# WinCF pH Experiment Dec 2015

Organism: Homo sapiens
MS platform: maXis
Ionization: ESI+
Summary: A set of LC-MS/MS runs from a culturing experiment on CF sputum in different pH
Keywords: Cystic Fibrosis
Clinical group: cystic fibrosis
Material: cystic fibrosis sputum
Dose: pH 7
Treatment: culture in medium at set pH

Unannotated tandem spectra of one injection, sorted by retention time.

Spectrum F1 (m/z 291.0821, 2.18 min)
152.0552, 100
136.0614, 82
153.0577, 44
137.0607, 15
119.0386, 13
106.9973, 12
195.1082, 11
95.0526, 11
199.1159, 11
145.0184, 10
153.0396, 9
268.9339, 9
216.0886, 9
110.0350, 9
157.9934, 8
176.9266, 8
275.1590, 8
153.0233, 8
229.0369, 8
257.1698, 8
104.0609, 8
190.0078, 8
137.0052, 8
273.1196, 7
131.0019, 7
235.0429, 7
252.0818, 7
189.0226, 7
283.0543, 7
135.0299, 7
161.0690, 6
241.0357, 6
245.7809, 6
247.0978, 6
109.0488, 6
149.1262, 6

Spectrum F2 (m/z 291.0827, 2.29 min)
152.0567, 100
136.0620, 98
137.0668, 18
153.0571, 17
161.0581, 13
229.0276, 13
231.1581, 12
78.0610, 10
170.0486, 9
208.0355, 9
192.0134, 9
164.0496, 9
203.0822, 9
152.9888, 9
172.9879, 8
110.0333, 8
200.0275, 8
134.0477, 8
143.9694, 7
154.9473, 7
244.9588, 7
97.0318, 7
180.9967, 7
225.0037, 7
216.0828, 7
222.9005, 7
131.9752, 7
255.0351, 7
188.0618, 7
289.1199, 7
123.1134, 7
186.1231, 7
173.0114, 7
204.9704, 7
189.0418, 6
128.9825, 6

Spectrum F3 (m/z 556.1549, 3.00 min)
136.0612, 100
137.0634, 12
152.0535, 11
183.1466, 11
189.0883, 9
354.1904, 9
225.0876, 8
216.0974, 8
380.6548, 8
143.0812, 8
219.0237, 8
420.0363, 8
439.0032, 7
541.2292, 7
119.0334, 7
332.0744, 7
374.0323, 7
425.2182, 7
284.9808, 7
354.1668, 7
197.0874, 6
271.0212, 6
217.0834, 6
226.1174, 6
279.8462, 6
506.2091, 6
108.0403, 6
187.0655, 6
376.1999, 6
538.6010, 6
447.2426, 6
134.0310, 6
215.1359, 6
297.0220, 6
207.0795, 6
183.1089, 5

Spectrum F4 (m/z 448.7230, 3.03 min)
136.0612, 100
112.0511, 53
152.0561, 50
129.1010, 23
216.0899, 20
332.0738, 16
161.0612, 11
137.0629, 8
154.0530, 7
159.0756, 7
187.1063, 6
153.0589, 6
424.2229, 6
232.0808, 6
314.0766, 5
126.0689, 5
369.1657, 5
116.0731, 5
227.1019, 5
141.0625, 5
245.0835, 5
147.0749, 5
373.0258, 5
179.0059, 4
412.0966, 4
226.1559, 4
425.2922, 4
207.0792, 4
101.1095, 4
403.0195, 4
441.2095, 4
97.0290, 4
111.0403, 4
254.0522, 4
425.0709, 4
102.0562, 4

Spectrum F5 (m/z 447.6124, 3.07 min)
136.0611, 100
152.0556, 99
216.0874, 29
126.0648, 20
112.0510, 13
137.0629, 9
161.0586, 8
129.1007, 8
332.0753, 8
232.0791, 7
217.0894, 6
135.0266, 6
156.0744, 5
314.0698, 5
95.0295, 5
102.0210, 4
433.8785, 4
216.1166, 4
413.7371, 4
162.0672, 4
365.0559, 4
200.9971, 4
360.6709, 4
138.0575, 4
174.0511, 4
259.0894, 4
174.0983, 4
225.0903, 4
266.1402, 4
130.1048, 4
352.1593, 3
266.9897, 3
367.2085, 3
127.0349, 3
274.1523, 3
324.1588, 3

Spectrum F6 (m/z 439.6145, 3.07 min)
136.0612, 100
152.0561, 36
216.0861, 29
126.0644, 11
112.0524, 10
137.0645, 9
332.0745, 7
129.1026, 5
161.0591, 4
127.0505, 4
135.0315, 3
268.1312, 3
187.1063, 3
412.1032, 3
138.0636, 3
119.0332, 3
135.0485, 3
333.0800, 2
217.0846, 2
307.7341, 2
437.3180, 2
393.1002, 2

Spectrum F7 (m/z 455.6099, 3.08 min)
152.0552, 100
136.0614, 76
112.0508, 21
216.0850, 15
232.0820, 14
412.0970, 13
155.0818, 12
126.0610, 11
189.0829, 11
314.0784, 11
187.1053, 11
174.0390, 9
226.1205, 9
153.0558, 9
332.0750, 9
110.0371, 9
157.1052, 8
268.1252, 8
110.0705, 8
217.0852, 8
368.1427, 8
111.0432, 8
192.0714, 8
211.1048, 7
338.1115, 7
402.2495, 7
136.0321, 7
172.0793, 7
369.1924, 7
387.2072, 7
170.0487, 7
339.1848, 7
121.0860, 6
186.0907, 6
370.0543, 6
424.6528, 6

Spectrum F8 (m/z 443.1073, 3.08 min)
152.0554, 100
136.0613, 98
216.0861, 32
332.0736, 10
161.0577, 9
127.0492, 9
126.0674, 8
153.0568, 8
112.0506, 7
135.0311, 5
137.0632, 5
217.0886, 5
333.0712, 5
155.0797, 3
129.1010, 3
232.0777, 3
138.0524, 3
113.0548, 3
197.1014, 3
141.0719, 3
412.0978, 3
439.2407, 3
412.2181, 2
200.0596, 2
441.2261, 2
127.0871, 2
237.1292, 2
385.0814, 2
402.0980, 2
233.0839, 2
432.7654, 2
156.0729, 2
352.6631, 2
384.2003, 2
387.2416, 2
62.0491, 2

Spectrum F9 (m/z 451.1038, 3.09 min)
152.0556, 100
136.0608, 16
153.0579, 14
112.0496, 11
225.0877, 7
161.0555, 7
232.0840, 5
135.0289, 5
137.0657, 4
216.0889, 4
102.0551, 4
129.1013, 3
171.0775, 3
227.1374, 3
127.0854, 3
155.0763, 3
425.0683, 3
214.1614, 3
396.1985, 3
447.1123, 2
386.2151, 2
394.7112, 2
189.0870, 2
201.0928, 2
364.1827, 2
386.0797, 2
387.0303, 2
110.0788, 2
296.1505, 2
152.0845, 2
193.1030, 2
228.1366, 2
341.7031, 2
434.0151, 2
169.0935, 2
387.2298, 2

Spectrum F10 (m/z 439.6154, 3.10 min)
136.0606, 100
152.0555, 84
126.0657, 28
216.0861, 17
127.0500, 12
112.0492, 10
232.0807, 9
137.0641, 8
161.0605, 7
332.0663, 7
153.0565, 6
327.0869, 6
119.0354, 5
171.0730, 5
404.2213, 5
115.0910, 5
217.0965, 4
120.0775, 4
300.0686, 4
135.0319, 4
300.1478, 4
301.1750, 4
112.0290, 4
127.0835, 4
163.0404, 4
429.1996, 4
148.0625, 4
296.1213, 4
362.8448, 4
424.1776, 4
244.1456, 3
108.0547, 3
143.1196, 3
166.0570, 3
284.1793, 3
388.2985, 3

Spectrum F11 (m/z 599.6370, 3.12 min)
152.0560, 100
136.0610, 96
112.0507, 35
216.0842, 28
232.0835, 27
332.0740, 20
217.0895, 14
513.2325, 12
492.0682, 12
126.0639, 11
137.0641, 10
161.0522, 10
596.3605, 9
225.0902, 9
319.6942, 9
314.0624, 8
348.0675, 8
96.9437, 7
296.1660, 7
430.1865, 7
452.1959, 7
524.2210, 7
359.2299, 7
504.2831, 7
588.7728, 7
513.3813, 6
187.1198, 6
329.1465, 6
537.2361, 6
587.3122, 6
324.1346, 6
113.0556, 6
198.1269, 6
110.0725, 6
398.1968, 6
205.1013, 6

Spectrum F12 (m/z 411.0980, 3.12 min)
112.0506, 100
152.0549, 24
136.0609, 18
129.0987, 11
127.0487, 10
192.0755, 9
127.0844, 9
116.0719, 8
143.1192, 8
137.0617, 8
195.0854, 7
201.1237, 7
216.0874, 7
147.1134, 6
386.2054, 6
143.0811, 6
200.9940, 5
312.1260, 5
121.9384, 5
173.0846, 5
212.1106, 5
236.1138, 5
304.8047, 5
200.0988, 5
355.1535, 5
186.0760, 5
265.1138, 5
178.1370, 5
328.1591, 5
105.0670, 5
110.0725, 5
230.1497, 5
359.3128, 5
113.0813, 4
280.1354, 4
102.0504, 4

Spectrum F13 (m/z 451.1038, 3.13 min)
152.0555, 100
136.0612, 33
153.0584, 25
112.0519, 20
189.0842, 15
161.0592, 14
102.0550, 13
110.0690, 13
396.1940, 11
407.2203, 10
370.0253, 10
126.0629, 10
117.0666, 9
158.0783, 9
221.1085, 9
120.0557, 9
192.0712, 8
313.1559, 8
190.0992, 8
216.0876, 8
154.0911, 7
389.0900, 7
163.1419, 7
252.9189, 7
122.0284, 7
199.0710, 7
226.1188, 7
171.0770, 7
316.1850, 7
371.1810, 7
380.8602, 7
385.1826, 7
114.1301, 7
213.0805, 7
445.0171, 7
138.0682, 7

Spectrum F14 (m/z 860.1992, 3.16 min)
136.0606, 100
403.0328, 22
225.0906, 20
137.0625, 19
305.0508, 19
152.0523, 17
216.0865, 16
207.0744, 16
112.0511, 16
860.1897, 11
857.4293, 11
161.0573, 9
136.0901, 9
425.0733, 8
204.0830, 8
162.0672, 7
327.1877, 7
639.7504, 7
492.5495, 7
227.0900, 7
345.0406, 7
192.0750, 7
569.1279, 7
208.0816, 6
347.0449, 6
620.3161, 6
514.1162, 6
539.1312, 6
552.2736, 6
552.6661, 6
306.0563, 6
346.0421, 6
447.2134, 6
317.1439, 6
494.0551, 6
534.2273, 6

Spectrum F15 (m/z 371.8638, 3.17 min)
308.1315, 100
290.1211, 74
156.0757, 66
251.1111, 61
127.0879, 46
129.1011, 46
230.1498, 43
171.0726, 34
255.1432, 31
152.0560, 30
155.0801, 30
189.1020, 28
240.1305, 26
308.1690, 25
175.0675, 23
340.7558, 23
222.1267, 22
120.0821, 20
212.1395, 19
254.1345, 19
242.1421, 19
365.2136, 19
102.0531, 19
203.0924, 19
225.1316, 19
325.1916, 19
130.0452, 19
210.1196, 19
329.4065, 19
136.0745, 18
217.1596, 18
309.1281, 18
112.0478, 18
144.0816, 18
114.1090, 18
143.0813, 18

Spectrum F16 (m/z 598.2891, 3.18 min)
513.2351, 100
513.7349, 50
136.0601, 47
152.0550, 36
514.2416, 18
428.2030, 17
192.0811, 16
514.7501, 12
216.0849, 12
143.1167, 12
168.0636, 12
412.0335, 11
428.6993, 11
112.0516, 9
314.0654, 9
171.0750, 9
478.2064, 9
204.0835, 9
320.1150, 8
433.2059, 8
492.0590, 8
154.0875, 8
189.0861, 8
217.0921, 8
171.1118, 7
173.0925, 7
224.1071, 7
368.0702, 7
533.2121, 7
129.0955, 7
456.7177, 7
145.0595, 7
186.0821, 7
313.1103, 7
435.6815, 7
138.0566, 7

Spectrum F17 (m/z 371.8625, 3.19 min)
129.1012, 100
308.1340, 75
110.0711, 44
255.1417, 44
251.1078, 37
175.1201, 34
114.1004, 25
143.1168, 25
240.1693, 25
353.2027, 24
192.0785, 23
143.0503, 21
298.1550, 21
274.1786, 21
117.0688, 20
115.0899, 20
127.0893, 20
127.0506, 19
120.0122, 19
235.0826, 19
238.1018, 19
217.1028, 18
293.1019, 18
357.6794, 18
156.0775, 18
166.0575, 18
186.0418, 18
293.1496, 18
233.1079, 17
302.1521, 17
96.0436, 17
211.1428, 17
242.0770, 17
293.9568, 17

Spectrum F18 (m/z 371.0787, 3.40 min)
223.0262, 100
241.0367, 71
205.0151, 59
120.0828, 30
161.0274, 23
122.0240, 23
133.0645, 20
120.0165, 19
216.9046, 17
195.1165, 16
171.0773, 16
175.1121, 15
231.9990, 15
253.1402, 15
132.9968, 15
195.0304, 15
259.0479, 15
239.1137, 14
166.0544, 14
207.9868, 14
283.1045, 14
366.6603, 14
206.0219, 14
250.1161, 14
133.0851, 13
149.1408, 13
204.0578, 13
197.9730, 13
195.0782, 13
337.0849, 13
136.0621, 13
169.0210, 13
177.1012, 13
281.1512, 13
110.0694, 12
190.0599, 12

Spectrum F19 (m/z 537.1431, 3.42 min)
223.0256, 100
371.0791, 68
241.0365, 63
205.0161, 53
224.0284, 14
389.0891, 11
372.0790, 10
242.0375, 10
206.0187, 9
259.0457, 5
260.0503, 5
207.0089, 5
390.0922, 5
374.1372, 4
355.0947, 4
105.0651, 3
373.0840, 3
159.0823, 3
195.1111, 3
120.0776, 3
253.1404, 3
166.1980, 3
375.1387, 3
143.0812, 3
352.2004, 3
376.8288, 3
152.0511, 3
187.0818, 3
252.2240, 3
277.0863, 3
391.1165, 3
155.0786, 3
371.2889, 3
246.0411, 2
307.1208, 2
107.0508, 2

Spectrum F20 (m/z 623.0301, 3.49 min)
623.0345, 100
540.0042, 60
110.0705, 41
364.0578, 31
475.9706, 28
216.1034, 28
394.0941, 25
471.9285, 25
337.1473, 25
483.0180, 25
100.0748, 24
247.1269, 24
234.0993, 24
394.9905, 23
130.0890, 23
203.0653, 23
487.0941, 23
190.0518, 22
560.0229, 22
369.1696, 22
136.0599, 22
294.9257, 22
455.9919, 22
525.2233, 22
566.9502, 22
390.9120, 21
404.9613, 21
415.9682, 20
430.9644, 19
509.2464, 19
541.0183, 19
475.2336, 18
553.6293, 18
408.2403, 18
546.8121, 18
343.1637, 17

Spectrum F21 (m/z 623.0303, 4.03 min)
623.0314, 100
540.0013, 86
129.1031, 65
518.3033, 47
379.1672, 46
320.1132, 45
188.1493, 36
189.1221, 35
351.9567, 35
405.2109, 35
249.1522, 33
360.9996, 33
433.2076, 33
415.9804, 32
276.1302, 32
393.9680, 31
391.2029, 31
258.1446, 30
472.6587, 30
172.1028, 30
199.1806, 29
263.1079, 29
326.1890, 29
345.0814, 29
157.0654, 29
409.2974, 29
201.1409, 28
372.9185, 28
383.0169, 28
421.1537, 28
502.0006, 28
153.0603, 27
508.0046, 27
257.1318, 26
446.0834, 26
557.3073, 26

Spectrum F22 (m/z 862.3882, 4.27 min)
860.8846, 100
860.7857, 25
862.3857, 24
695.8088, 24
859.3865, 20
598.2899, 20
853.1043, 18
776.2218, 18
331.1371, 17
728.8498, 16
195.0500, 16
569.3194, 16
814.7483, 16
797.7417, 15
633.6011, 15
763.0634, 15
265.1562, 14
778.7161, 14
698.2335, 14
464.1573, 14
240.0925, 13
668.2998, 13
801.8850, 13
120.0798, 12
187.1009, 12
610.9547, 12
746.3472, 12
376.1693, 12
801.6149, 12
144.0722, 12
367.1404, 12
846.6253, 12
217.0747, 12
523.8530, 11
630.7722, 11
233.0845, 11

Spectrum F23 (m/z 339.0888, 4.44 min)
207.0319, 100
225.0427, 48
189.0217, 42
120.0796, 21
145.0293, 19
191.0559, 19
220.0485, 18
252.2332, 16
155.0661, 14
129.1067, 13
208.0333, 13
147.0675, 12
296.1043, 12
134.0592, 12
265.0328, 11
158.9919, 11
146.9374, 11
135.1131, 11
147.0362, 11
227.0763, 11
321.2350, 10
160.0262, 10
209.0632, 10
221.1114, 10
116.9990, 10
281.1311, 10
253.0832, 10
261.0576, 10
191.0280, 9
144.0386, 9
244.0293, 9
256.1028, 9
322.1977, 9
164.9955, 9
197.0622, 9
136.0796, 9

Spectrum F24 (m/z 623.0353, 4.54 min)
540.0181, 100
623.0324, 98
235.1069, 75
129.1045, 74
64.0663, 69
168.1203, 68
413.9795, 66
475.3025, 65
484.9287, 64
213.0892, 61
234.9667, 61
541.0002, 60
217.0833, 58
432.2112, 57
346.9818, 56
104.0508, 55
328.2204, 53
215.1341, 52
384.1572, 52
533.1478, 52
607.9680, 52
386.2016, 51
477.9859, 50
510.0223, 50
227.1738, 50
585.9208, 50
377.1798, 49
520.0421, 49
407.1722, 48
435.9221, 48
459.2361, 48
422.8562, 47
177.0932, 46
289.9419, 46
582.2859, 46
589.2482, 46

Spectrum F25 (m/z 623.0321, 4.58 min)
623.0266, 100
136.0761, 73
114.0920, 51
274.1326, 51
540.0124, 46
449.1956, 44
290.9313, 41
326.1674, 39
159.1199, 39
443.1868, 38
197.1210, 37
229.1648, 37
478.9885, 37
557.1616, 37
110.0726, 36
142.0843, 35
420.3176, 34
187.0683, 33
209.0605, 33
160.1088, 32
361.1543, 32
538.6058, 32
120.0994, 31
360.1464, 31
381.1710, 31
186.9568, 30
324.1027, 30
458.9825, 30
158.1334, 30
249.1207, 30
159.0873, 29
246.1739, 29
344.6604, 29
357.1384, 29
545.7898, 29
275.0715, 28

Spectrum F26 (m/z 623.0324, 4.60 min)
607.9533, 100
605.9592, 60
623.0304, 55
608.9564, 48
540.0038, 38
185.0996, 25
477.9999, 23
479.7730, 23
609.9489, 22
104.1096, 21
228.1788, 21
536.8945, 21
164.9548, 21
528.0224, 21
385.1283, 20
217.0776, 20
120.0754, 19
228.1338, 19
457.9318, 19
457.9849, 19
171.1070, 18
284.1191, 18
351.1439, 18
129.1029, 18
290.9314, 18
304.0454, 18
174.0328, 18
209.0864, 18
503.3242, 18
513.2242, 18
516.2821, 18
608.0103, 18
143.0551, 17
230.0685, 17
464.1786, 17
538.8940, 17

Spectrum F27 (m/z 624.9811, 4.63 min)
622.0277, 100
623.0349, 39
120.0834, 24
553.9097, 22
605.9527, 15
436.7486, 15
538.8840, 14
607.9484, 13
558.0218, 13
384.9916, 13
609.9532, 13
354.1654, 12
577.2678, 12
373.1371, 11
185.0941, 11
241.1392, 11
138.0940, 11
246.0865, 11
514.9323, 11
413.0499, 10
145.0975, 10
539.9036, 10
199.1047, 9
329.1936, 9
475.9834, 9
522.8112, 9
568.3045, 9
121.0620, 9
242.0987, 9
379.0083, 9
441.9696, 9
257.1125, 9
413.1711, 9
474.2891, 9
566.0888, 9
566.2638, 9

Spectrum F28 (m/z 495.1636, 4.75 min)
381.1114, 100
423.1196, 84
424.1277, 51
399.1212, 48
417.1322, 37
459.1517, 34
375.1246, 28
339.0954, 27
209.1354, 20
382.1115, 19
441.1276, 19
333.0717, 19
460.1476, 18
352.2416, 16
316.1924, 15
375.0983, 15
192.1844, 14
467.2884, 14
136.0739, 14
296.1595, 14
417.0515, 14
221.1088, 13
347.0636, 13
199.1021, 13
102.0672, 13
177.0088, 13
202.0949, 13
166.0418, 12
209.0578, 12
249.0926, 12
240.1326, 12
312.0245, 11
104.0529, 11
314.0963, 11
338.0752, 11
340.1086, 11

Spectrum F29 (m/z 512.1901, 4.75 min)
423.1231, 100
417.1287, 48
459.1434, 37
441.1311, 28
424.1312, 22
120.0828, 20
209.0520, 19
129.1013, 18
460.1420, 18
382.1109, 17
130.1071, 17
325.1236, 17
488.2116, 17
255.0989, 17
169.1350, 16
231.1016, 16
432.3481, 16
209.1382, 16
383.1141, 16
366.2497, 15
454.1812, 15
297.1182, 15
294.1206, 14
381.1556, 14
447.8612, 14
409.0803, 14
219.1004, 14
442.1269, 14
479.2638, 14
141.1027, 13
204.1064, 13
166.0862, 13
119.0842, 13
107.0879, 13
147.1135, 13
331.1552, 13

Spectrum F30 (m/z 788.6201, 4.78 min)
184.0715, 100
788.6133, 19
136.0924, 17
605.5527, 14
341.3003, 12
229.1167, 11
201.1183, 11
564.8174, 11
480.0604, 11
526.2944, 11
186.1206, 11
468.7425, 11
252.1420, 10
354.2853, 10
627.3517, 10
185.0791, 10
314.1384, 10
474.8653, 10
244.1601, 9
366.1355, 9
369.2269, 9
579.3380, 9
227.0961, 9
318.1147, 9
300.1530, 9
599.2481, 9
754.2043, 9
376.1808, 9
716.4147, 9
142.0654, 9
356.2524, 9
559.3692, 9
416.2439, 8
683.1664, 8
352.9657, 8
373.2025, 8

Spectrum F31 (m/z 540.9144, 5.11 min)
354.9438, 100
352.9446, 98
381.0299, 84
379.0331, 70
540.9139, 56
355.9481, 24
200.9538, 22
153.0001, 21
353.9480, 18
210.0664, 16
538.9148, 15
356.9544, 14
211.0716, 13
202.9513, 12
459.9366, 11
380.0335, 9
274.0388, 8
382.0319, 8
219.1414, 8
383.0385, 8
442.9309, 8
444.9201, 7
431.9511, 7
337.1036, 7
195.1277, 6
350.0362, 6
354.0308, 6
394.0783, 6
489.3209, 6
534.8386, 6
412.2747, 6
166.0673, 6
325.0912, 6
281.1176, 6
381.1282, 6
343.1710, 6

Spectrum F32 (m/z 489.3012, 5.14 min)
489.2997, 100
413.2633, 49
470.2880, 39
158.9368, 31
212.1241, 31
414.1859, 30
453.2915, 29
413.2972, 28
172.0219, 27
250.1728, 26
424.2964, 26
137.0448, 26
236.1780, 26
331.2092, 26
120.0841, 25
161.0540, 25
343.1893, 24
272.1613, 24
303.2104, 23
452.2806, 23
175.0333, 23
449.3471, 23
113.0750, 22
135.0831, 22
355.2024, 22
391.4071, 21
262.0415, 21
256.2175, 20
419.3725, 20
471.3065, 20
301.1750, 19
342.3023, 19
138.9057, 18
207.1048, 18
376.1767, 18
414.2588, 18

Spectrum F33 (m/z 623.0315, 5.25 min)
623.0325, 100
558.0190, 92
101.0716, 87
437.1920, 83
139.1121, 75
281.1782, 75
289.1541, 72
301.1753, 65
307.1523, 64
365.1321, 64
252.2747, 63
327.9507, 62
352.9397, 62
530.8879, 60
341.2112, 58
399.1340, 58
543.0952, 56
171.1133, 55
265.1110, 55
606.4672, 55
271.1328, 54
366.1518, 54
478.1982, 54
120.8784, 53
302.1939, 52
277.9309, 50
371.0130, 50
183.0634, 48
337.2205, 48
393.9720, 48
416.9663, 48
332.9665, 47
460.8655, 47
598.9029, 47
184.0733, 46
415.9724, 46

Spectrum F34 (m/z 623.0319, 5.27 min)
477.9888, 100
623.0285, 94
540.0609, 73
358.1351, 57
415.2595, 57
579.7264, 56
247.1202, 55
392.9589, 54
495.1566, 53
131.0864, 52
251.1301, 52
570.3071, 50
580.1764, 50
278.8566, 49
558.0111, 48
413.2607, 46
451.2209, 46
379.1986, 45
475.9885, 45
474.9655, 44
265.2495, 43
292.9289, 43
312.8506, 43
488.2932, 43
525.9304, 42
552.0362, 42
111.0803, 42
438.2588, 42
565.2766, 42
158.1387, 41
295.2198, 41
387.2383, 41
118.0864, 40
290.7996, 40
423.0983, 40
446.3443, 40

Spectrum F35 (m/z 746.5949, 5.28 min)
184.0736, 100
605.5506, 18
437.1924, 17
606.5477, 14
185.0701, 12
743.7400, 11
738.7427, 11
338.1742, 10
743.1581, 10
743.9496, 10
611.2503, 10
531.0350, 10
157.1328, 9
152.0557, 9
245.1274, 9
339.2705, 9
435.1887, 9
549.1208, 8
573.1162, 8
310.1876, 8
730.2735, 8
343.1936, 8
453.1697, 8
524.1129, 8
743.5646, 8
646.3248, 8
181.9142, 7
482.9007, 7
607.5651, 7
124.9978, 7
159.1151, 7
387.0663, 7
543.9206, 7
332.3794, 7
603.5482, 7
245.0620, 7

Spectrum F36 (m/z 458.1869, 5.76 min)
337.2038, 100
319.1936, 61
355.2151, 30
338.2078, 28
320.1909, 26
356.2171, 10
339.2122, 9
321.2231, 8
253.1112, 7
303.2109, 6
136.9217, 6
190.1699, 6
154.9334, 5
351.0937, 5
246.9858, 5
355.0231, 5
172.9444, 5
271.1186, 5
441.1390, 5
119.0814, 5
268.1331, 5
269.1268, 5
185.0808, 5
255.0959, 4
263.2408, 4
327.6989, 4
287.1532, 4
316.2033, 4
142.9340, 4
270.6977, 4
313.2045, 4
343.1641, 4
375.2988, 4
392.2025, 4
111.0823, 4
140.1410, 4

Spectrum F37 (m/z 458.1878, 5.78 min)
337.2037, 100
355.2161, 36
319.1925, 35
338.2058, 32
320.1982, 15
303.2261, 15
285.1355, 11
223.0967, 9
91.0550, 7
371.0399, 7
135.0799, 6
267.1378, 6
215.0907, 6
140.1481, 6
314.2676, 6
192.8906, 6
123.0562, 5
281.0483, 5
213.0779, 5
290.2166, 5
433.1463, 5
112.0902, 5
426.3344, 5
244.2644, 5
118.0842, 5
184.0275, 5
192.8713, 5
373.2334, 5
149.0294, 5
265.1984, 5
362.1072, 5
197.0402, 5
249.2496, 5
320.3241, 5
418.1607, 5
175.1176, 4

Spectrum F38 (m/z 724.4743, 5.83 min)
437.1908, 100
438.1982, 41
184.0714, 13
133.0849, 13
310.2643, 10
721.6389, 6
207.0879, 6
222.8770, 6
347.1377, 6
562.0809, 6
96.0437, 6
186.0719, 6
382.3170, 6
437.0510, 6
159.1074, 5
337.1026, 5
313.3241, 5
439.9204, 5
609.3198, 5
504.2525, 5
482.1623, 5
666.4820, 5
366.1319, 5
594.7750, 5
267.1930, 5
287.9857, 5
307.2429, 5
336.2137, 5
424.1765, 5
611.2842, 5
120.0842, 5
361.2717, 5
721.5908, 5
417.1490, 5
582.0688, 5
365.3031, 5

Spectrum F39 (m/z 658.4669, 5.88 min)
244.2606, 100
245.2644, 19
232.1177, 17
133.0854, 15
136.0694, 14
204.0867, 14
349.0148, 14
112.0882, 14
304.2782, 12
387.2854, 12
262.8923, 12
589.1555, 12
96.0418, 11
214.2084, 11
437.1961, 11
639.3645, 11
148.0459, 11
263.2244, 11
200.1387, 11
434.7701, 11
623.0333, 11
520.5103, 10
337.2135, 10
468.2441, 10
199.0883, 10
137.1196, 10
301.1411, 10
621.3326, 10
199.0518, 10
221.2200, 10
340.2466, 10
353.2128, 10
480.1962, 10
245.0590, 9
434.9152, 9
442.3049, 9

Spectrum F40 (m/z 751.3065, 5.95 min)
437.1935, 100
438.1935, 34
337.1039, 20
185.0824, 9
439.1973, 9
324.3356, 7
184.0729, 6
466.0224, 6
436.6785, 5
333.3294, 5
124.9999, 5
598.8398, 5
692.9804, 5
439.7746, 5
145.1048, 4
187.1500, 4
121.0883, 4
423.1921, 4
531.8412, 4
336.1591, 4
322.0306, 4
337.2440, 4
294.9737, 4
331.2820, 4
497.1977, 4
711.0354, 4
187.9994, 4
437.2644, 4
136.0021, 4
164.9243, 4
339.2640, 4
349.3339, 4
304.2328, 4
322.2768, 4
436.8239, 4
338.1198, 4
